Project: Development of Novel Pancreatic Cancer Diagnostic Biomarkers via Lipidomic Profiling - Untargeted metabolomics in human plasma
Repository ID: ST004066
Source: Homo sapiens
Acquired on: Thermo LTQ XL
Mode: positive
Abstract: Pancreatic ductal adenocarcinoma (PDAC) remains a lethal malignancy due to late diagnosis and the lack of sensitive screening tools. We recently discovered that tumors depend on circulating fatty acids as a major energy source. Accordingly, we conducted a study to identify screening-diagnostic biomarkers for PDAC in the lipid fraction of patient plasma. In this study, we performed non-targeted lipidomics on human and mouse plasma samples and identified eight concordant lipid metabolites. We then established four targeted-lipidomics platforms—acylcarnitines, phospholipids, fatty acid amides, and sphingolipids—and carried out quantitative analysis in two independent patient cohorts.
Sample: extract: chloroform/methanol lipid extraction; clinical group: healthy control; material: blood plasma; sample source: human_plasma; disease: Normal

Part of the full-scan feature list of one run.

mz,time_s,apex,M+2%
157.083,404,1.7e5,-
272.294,404,3.2e5,-
209.051,404,3.0e5,-
195.035,404,2.5e5,-
259.200,411,6.5e5,-
452.480,411,2.8e5,-
149.022,411,2.8e5,-
784.581,412,1.4e6,-
61.064,412,2.6e6,-
259.189,412,6.7e5,-
792.589,412,2.6e5,-
810.597,413,3.0e5,-
369.349,415,4.2e5,-
742.572,415,1.4e6,-
768.587,416,1.6e6,-
772.582,416,4.5e5,-
279.158,418,3.2e6,-
301.140,418,3.2e6,-
259.189,418,8.9e5,-
281.171,418,5.9e5,-
205.085,418,5.4e5,-
83.046,420,6.0e5,-
185.092,420,4.6e5,-
157.082,420,2.4e5,-
731.604,420,3.7e5,-
143.045,420,2.9e5,-
135.101,424,1.1e5,-
760.583,429,8.8e5,12
810.597,434,4.3e5,-
205.085,435,1.9e5,-
259.189,436,4.5e5,-
280.161,437,1.6e5,-
135.101,437,1.4e5,-
786.598,441,8.3e5,-
143.045,444,3.3e5,-
115.014,444,1.4e5,-
157.083,450,3.2e5,-
302.143,450,5.1e5,-
272.294,451,5.7e5,-
309.202,451,2.9e5,-
259.281,452,3.7e5,-
421.399,455,2.7e5,-
812.613,459,4.2e5,-
481.515,459,4.5e5,-
480.512,461,1.3e6,-
143.045,463,4.2e5,-
309.202,465,3.5e5,-
301.140,466,3.8e6,-
205.085,467,8.3e5,-
157.083,467,4.1e5,-
391.283,467,3.2e5,-
149.023,468,5.3e5,-
195.035,468,3.4e5,-
279.158,468,4.5e6,-
259.281,469,3.3e5,-
759.634,474,5.8e5,-
115.014,478,2.5e5,-
143.045,478,5.4e5,-
788.614,481,4.8e5,-
115.014,486,2.8e5,-
811.666,488,3.6e5,-
157.083,492,4.6e5,-
309.202,494,3.7e5,-
270.315,497,5.0e6,-
286.309,504,2.0e7,-
279.158,504,4.9e6,-
564.460,504,4.3e5,-
259.189,504,1.2e6,-
149.023,504,5.5e5,-
205.085,505,9.3e5,-
647.457,517,5.3e5,-
209.051,517,6.9e5,-
508.543,522,1.5e6,-
281.171,533,1.5e6,-
301.140,534,7.2e6,-
157.083,534,6.2e5,-
309.202,534,6.0e5,-
83.046,535,1.3e6,-
143.045,536,7.2e5,-
463.446,540,6.7e6,-
464.449,542,1.8e6,-
787.666,544,4.7e5,-
813.682,546,6.8e5,-
122.125,555,4.0e5,-
122.125,577,4.2e5,-
259.200,596,9.6e5,-
259.189,602,1.0e6,-
279.158,610,4.6e6,-
259.200,610,1.0e6,-
259.189,614,1.1e6,-
258.278,640,3.0e6,-
205.085,647,8.6e5,-
157.083,712,8.5e5,-
149.023,713,5.4e5,-
280.161,741,7.6e5,-
122.125,761,3.8e5,-
157.079,769,7.3e5,-
157.061,788,3.2e5,-
122.125,798,3.4e5,-
533.524,807,1.5e6,-
157.079,819,7.7e5,-
157.082,821,7.4e5,-
157.082,830,7.6e5,-
90.976,838,4.5e5,-
281.171,843,2.1e6,-
122.125,844,3.4e5,-
157.083,848,7.7e5,-
157.083,859,6.9e5,-
158.964,868,3.2e5,-
157.083,882,7.0e5,-
157.078,890,7.3e5,-
301.140,891,1.1e7,-
413.264,891,5.5e5,-
122.125,898,3.4e5,-
157.083,916,5.7e5,-
157.082,922,5.7e5,-
671.571,929,2.7e5,-
369.350,932,3.9e5,-
157.067,940,3.1e5,-
157.061,944,3.1e5,-
157.067,947,3.4e5,-
100.998,952,3.1e5,-
157.067,954,3.4e5,-
157.078,957,6.5e5,-
122.125,970,3.4e5,-
157.079,978,7.2e5,-
157.083,980,7.1e5,-
90.976,988,4.2e5,-
413.265,988,5.7e5,-
157.079,995,7.4e5,-
157.083,997,7.3e5,-
157.078,1017,7.2e5,-
309.202,1023,9.5e5,-
157.082,1023,7.3e5,-
100.998,1029,3.6e5,-
143.045,1033,1.1e6,-
157.077,1034,8.1e5,-
185.092,1036,1.7e6,-
115.014,1036,5.6e5,-
195.035,1038,6.3e5,-
157.083,1039,8.1e5,-
466.532,1042,1.3e6,-
259.189,1046,1.1e6,-
90.976,1051,2.6e6,-
226.950,1052,2.9e6,-
158.963,1052,2.6e6,-
294.938,1052,5.5e5,-
118.122,1052,5.2e5,-
83.046,1053,4.9e6,-
205.074,1061,2.8e7,-
191.022,1061,4.4e6,-
145.017,1061,2.1e7,-
129.039,1061,7.5e6,-
189.096,1062,3.3e7,14
161.065,1062,6.5e6,-
177.043,1062,2.5e6,-
274.974,1062,1.6e6,-
147.050,1062,1.4e6,-
121.122,1066,3.6e7,-
121.122,1074,4.6e7,-
149.023,1085,4.3e5,-
121.122,1096,4.7e7,-
103.111,1096,2.3e7,-
149.023,1096,4.8e5,-
121.122,1099,4.7e7,-
149.023,1103,4.3e5,-
121.122,1105,4.3e7,-
121.122,1109,5.0e7,-
316.308,1109,6.3e5,-
191.022,1121,4.8e5,-
121.122,1122,4.8e7,-
121.122,1148,5.0e7,-
62.068,1159,6.6e5,-
121.122,1164,4.8e7,-
121.122,1170,4.9e7,-
121.122,1174,4.9e7,-
121.122,1186,5.0e7,-
121.122,1192,5.2e7,-
62.068,1192,7.2e5,-
